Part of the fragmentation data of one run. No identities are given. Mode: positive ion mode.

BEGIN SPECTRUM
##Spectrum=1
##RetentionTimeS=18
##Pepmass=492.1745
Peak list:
102.054	3.2
104.052	26.4
130.049	3.4
133.031	43.8
147.076	3.9
150.057	100.0
151.061	7.3
152.054	5.1
END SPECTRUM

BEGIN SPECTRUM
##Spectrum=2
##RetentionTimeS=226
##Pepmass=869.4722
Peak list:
198.120	8.4
226.117	53.3
243.141	12.1
355.161	68.3
356.162	16.9
357.176	8.0
426.235	15.9
454.229	74.6
455.234	20.5
474.254	15.4
497.275	9.2
508.239	7.8
525.268	29.5
526.270	10.1
539.320	7.7
567.312	41.4
568.320	8.7
596.338	13.6
597.336	8.1
624.334	71.9
625.339	19.6
682.337	13.6
683.342	8.9
699.369	100.0
700.374	34.3
737.414	33.9
738.414	9.9
869.478	74.0
END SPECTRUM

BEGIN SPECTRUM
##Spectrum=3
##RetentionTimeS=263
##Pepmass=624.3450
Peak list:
183.112	3.0
201.122	11.1
229.117	3.9
477.989	4.4
540.006	12.0
558.017	4.1
622.029	100.0
END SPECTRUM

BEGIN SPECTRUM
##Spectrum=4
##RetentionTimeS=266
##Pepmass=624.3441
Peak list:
477.988	4.5
540.006	10.4
558.017	3.7
622.029	100.0
END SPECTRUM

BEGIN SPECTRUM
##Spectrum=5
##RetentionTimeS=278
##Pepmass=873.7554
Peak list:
157.096	7.9
159.092	13.4
183.148	66.7
184.153	11.8
188.070	85.9
189.072	10.2
205.096	65.4
206.096	8.2
211.142	29.0
212.101	27.9
212.147	8.6
318.181	17.0
332.161	7.9
408.203	10.3
415.234	100.0
416.236	28.1
465.221	10.3
513.745	17.3
534.218	19.6
546.275	11.0
605.253	21.5
606.260	14.6
647.306	9.2
690.357	13.9
691.347	7.5
700.334	10.6
718.341	49.1
719.345	25.3
END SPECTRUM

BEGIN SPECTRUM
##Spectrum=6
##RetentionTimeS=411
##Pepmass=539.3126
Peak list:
337.270	3.3
483.248	11.5
537.303	100.0
539.310	5.8
END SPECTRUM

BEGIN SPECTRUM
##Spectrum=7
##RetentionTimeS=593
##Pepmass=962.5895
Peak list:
681.346	4.1
682.350	2.0
683.360	6.1
684.363	1.8
799.527	1.1
962.590	100.0
END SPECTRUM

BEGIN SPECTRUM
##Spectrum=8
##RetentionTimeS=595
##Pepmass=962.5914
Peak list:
309.282	3.4
347.093	1.7
681.345	7.1
683.362	6.0
684.369	3.8
737.540	2.2
800.558	2.0
962.590	100.0
END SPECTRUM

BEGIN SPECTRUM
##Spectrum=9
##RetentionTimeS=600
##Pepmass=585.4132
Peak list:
247.128	4.4
303.155	4.6
558.017	5.8
559.033	2.5
582.402	11.2
582.902	7.8
583.407	5.9
585.413	100.0
END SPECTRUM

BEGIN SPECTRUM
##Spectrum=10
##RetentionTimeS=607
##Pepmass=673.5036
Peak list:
156.897	3.1
239.230	2.9
335.223	5.4
391.245	4.4
577.515	8.0
670.473	11.2
671.486	25.9
673.504	100.0
END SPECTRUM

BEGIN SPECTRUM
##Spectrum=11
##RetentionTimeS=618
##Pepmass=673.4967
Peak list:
335.221	6.8
391.247	4.0
577.521	8.0
671.494	11.3
673.503	100.0
END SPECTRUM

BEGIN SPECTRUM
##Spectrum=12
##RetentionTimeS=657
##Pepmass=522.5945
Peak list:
381.339	4.6
522.596	100.0
END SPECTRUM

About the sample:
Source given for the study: food metagenome
MS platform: maXis
Method: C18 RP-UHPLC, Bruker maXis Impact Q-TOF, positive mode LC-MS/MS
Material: food and beverage
Extract: ethanol
Project: Global Foodomics dataset 3500
